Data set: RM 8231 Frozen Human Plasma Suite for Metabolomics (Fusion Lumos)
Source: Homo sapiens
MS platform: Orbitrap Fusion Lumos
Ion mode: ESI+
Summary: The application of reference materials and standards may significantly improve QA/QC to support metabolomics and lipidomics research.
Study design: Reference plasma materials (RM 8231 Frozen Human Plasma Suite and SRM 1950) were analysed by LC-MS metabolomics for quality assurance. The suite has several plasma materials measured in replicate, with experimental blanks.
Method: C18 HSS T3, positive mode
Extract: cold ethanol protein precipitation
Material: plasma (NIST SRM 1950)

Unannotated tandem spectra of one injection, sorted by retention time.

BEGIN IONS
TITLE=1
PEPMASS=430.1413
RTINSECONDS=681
91.057 999
360.027 940
73.046 717
167.054 507
98.983 303
359.027 284
168.055 249
149.044 248
207.090 197
343.996 123
92.056 120
225.042 115
74.046 113
221.106 97
285.066 91
243.057 90
226.041 84
325.986 75
219.090 73
247.122 66
342.021 63
150.045 62
430.143 55
105.072 54
107.966 54
250.937 54
324.984 53
103.992 53
END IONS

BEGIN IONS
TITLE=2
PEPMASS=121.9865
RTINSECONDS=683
57.934 999
107.971 158
59.940 105
56.964 103
94.064 48
END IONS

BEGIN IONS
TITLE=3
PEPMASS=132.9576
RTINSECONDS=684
105.002 999
86.992 762
68.982 481
119.018 199
123.013 149
56.942 77
104.907 73
91.023 58
101.007 48
105.069 40
END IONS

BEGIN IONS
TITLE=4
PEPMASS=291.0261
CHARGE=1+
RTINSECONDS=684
291.026 999
125.935 673
211.069 559
188.080 113
84.959 52
62.981 49
253.002 35
204.931 33
248.101 28
169.994 27
55.043 27
END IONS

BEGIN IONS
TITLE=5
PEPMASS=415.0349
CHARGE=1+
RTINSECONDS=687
344.975 999
91.056 990
73.046 781
415.034 227
107.966 67
326.966 63
313.203 59
61.010 41
END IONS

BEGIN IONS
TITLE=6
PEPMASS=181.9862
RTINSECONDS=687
84.959 999
55.934 393
85.962 347
90.947 320
121.993 189
150.026 186
91.955 129
102.970 120
56.964 116
164.041 113
140.003 103
72.936 93
154.019 87
108.957 80
105.970 75
136.008 71
103.982 63
73.944 54
102.947 54
104.962 49
103.973 48
85.968 45
105.962 44
95.048 42
END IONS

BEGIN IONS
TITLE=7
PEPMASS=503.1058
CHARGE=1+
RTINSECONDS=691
299.060 999
167.055 647
149.044 314
91.057 306
344.974 274
73.046 237
239.094 168
415.034 158
359.026 148
281.050 108
283.029 76
107.966 53
END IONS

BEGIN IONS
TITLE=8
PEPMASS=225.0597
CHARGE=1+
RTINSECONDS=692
197.028 999
211.044 422
181.033 263
215.039 135
153.039 122
171.049 107
56.964 82
179.018 80
210.967 79
211.063 70
207.013 52
END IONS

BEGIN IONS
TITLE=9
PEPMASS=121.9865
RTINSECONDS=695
57.934 999
107.971 153
56.964 99
59.940 94
END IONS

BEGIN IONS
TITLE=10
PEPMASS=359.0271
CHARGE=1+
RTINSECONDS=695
344.974 999
359.025 649
91.056 570
73.046 502
342.995 114
324.986 95
313.202 55
107.052 48
END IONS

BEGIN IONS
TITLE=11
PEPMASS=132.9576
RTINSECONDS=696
105.002 999
86.992 787
68.982 480
119.018 193
123.013 144
104.907 65
56.942 55
91.023 51
101.008 43
72.936 41
END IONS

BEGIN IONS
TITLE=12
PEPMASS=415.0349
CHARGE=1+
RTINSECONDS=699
344.974 999
91.056 930
73.046 699
415.034 221
107.966 80
326.966 70
80.947 50
313.203 41
END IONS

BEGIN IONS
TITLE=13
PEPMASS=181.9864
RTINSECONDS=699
84.959 999
55.934 462
85.962 356
90.947 342
121.992 222
136.008 159
150.025 145
140.003 129
154.019 122
56.964 115
91.955 100
102.969 100
72.936 95
105.970 78
103.982 74
164.041 72
108.957 67
119.949 64
102.947 56
73.944 54
104.962 53
91.053 51
105.962 45
END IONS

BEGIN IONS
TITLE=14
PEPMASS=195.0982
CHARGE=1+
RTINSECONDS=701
55.934 999
91.955 932
119.949 480
73.944 237
90.947 203
103.955 202
149.960 186
167.971 99
139.068 73
118.942 67
105.971 63
72.937 62
136.952 59
104.962 55
74.952 54
102.947 40
END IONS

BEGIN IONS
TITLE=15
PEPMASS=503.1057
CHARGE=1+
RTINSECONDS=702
299.060 999
167.054 659
344.975 350
149.044 324
91.057 293
73.046 250
239.094 200
415.035 155
359.027 123
281.051 120
283.029 74
107.966 66
END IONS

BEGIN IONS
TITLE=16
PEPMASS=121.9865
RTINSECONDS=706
57.934 999
107.971 154
56.964 105
59.940 102
79.053 43
END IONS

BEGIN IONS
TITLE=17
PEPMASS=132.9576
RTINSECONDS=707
105.002 999
86.992 774
68.982 530
119.018 204
123.013 157
56.942 74
104.907 70
91.023 52
105.069 45
101.008 45
72.936 43
END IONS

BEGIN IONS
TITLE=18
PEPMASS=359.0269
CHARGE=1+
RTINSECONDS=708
344.975 999
359.025 567
91.056 551
73.046 478
342.996 82
324.984 75
107.051 60
341.016 55
313.203 52
331.216 44
82.894 42
326.965 41
END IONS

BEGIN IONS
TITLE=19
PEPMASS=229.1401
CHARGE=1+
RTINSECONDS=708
229.140 999
132.901 266
84.959 126
56.964 107
95.084 85
170.940 68
217.224 56
END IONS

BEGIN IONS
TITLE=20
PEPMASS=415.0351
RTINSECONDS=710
344.975 999
91.056 903
73.046 652
415.035 245
107.966 109
326.966 64
313.204 40
END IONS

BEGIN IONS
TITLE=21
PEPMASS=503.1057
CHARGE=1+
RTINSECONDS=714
300.061 999
299.060 826
167.054 815
91.057 479
149.044 385
73.046 375
107.966 356
345.975 354
168.055 301
239.094 221
416.035 211
360.027 195
344.975 190
240.095 163
150.045 131
281.051 118
359.028 101
74.046 85
282.052 81
164.919 73
415.033 72
283.030 62
284.030 61
85.013 54
61.042 54
201.013 52
225.044 52
92.056 47
END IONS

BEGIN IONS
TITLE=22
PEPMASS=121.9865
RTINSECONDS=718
57.934 999
107.971 187
59.940 99
79.054 41
95.048 41
94.064 41
END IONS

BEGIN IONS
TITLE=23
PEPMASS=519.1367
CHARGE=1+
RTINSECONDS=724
299.060 999
167.054 417
91.056 232
344.975 227
73.046 201
149.044 176
281.050 101
415.036 93
239.093 84
359.026 79
225.042 73
283.029 65
107.966 42
END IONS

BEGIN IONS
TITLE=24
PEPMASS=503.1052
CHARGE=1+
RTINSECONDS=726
300.061 999
167.054 886
299.060 775
91.057 541
73.046 469
149.044 397
168.055 375
345.975 334
164.919 253
416.035 174
344.975 161
239.095 153
360.028 152
249.897 141
240.094 138
281.051 114
107.966 108
282.052 104
150.044 99
284.029 98
255.111 84
285.123 77
334.876 68
283.028 67
359.023 64
74.046 63
261.780 52
124.091 51
END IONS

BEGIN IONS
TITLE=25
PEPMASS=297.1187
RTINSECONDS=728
297.123 999
211.039 495
254.081 466
283.029 247
222.109 171
210.036 161
70.065 125
280.096 101
228.066 93
285.044 84
253.078 82
221.106 48
266.998 45
71.068 34
227.064 33
248.126 26
END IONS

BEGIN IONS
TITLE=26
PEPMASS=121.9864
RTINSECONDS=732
57.934 999
107.971 177
59.940 109
79.053 64
107.072 51
END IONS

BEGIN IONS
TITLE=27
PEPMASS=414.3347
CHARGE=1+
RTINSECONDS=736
414.335 999
91.057 452
344.975 423
73.046 182
105.072 51
326.964 28
END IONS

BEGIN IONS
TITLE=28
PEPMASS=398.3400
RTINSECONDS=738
253.078 999
398.340 475
221.106 227
279.093 184
254.081 106
172.095 80
253.108 59
85.028 46
210.035 45
END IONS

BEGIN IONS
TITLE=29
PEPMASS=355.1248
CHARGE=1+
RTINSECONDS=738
355.129 999
254.081 893
211.039 413
222.109 331
91.057 248
253.078 236
285.008 182
280.097 178
210.036 176
73.046 174
84.080 154
221.106 105
266.010 87
293.987 63
248.125 59
268.977 43
85.083 40
323.099 38
END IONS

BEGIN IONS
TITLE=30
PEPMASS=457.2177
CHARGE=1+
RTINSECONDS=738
397.172 999
384.167 650
439.210 571
84.080 481
281.173 428
62.981 275
258.113 269
81.070 250
END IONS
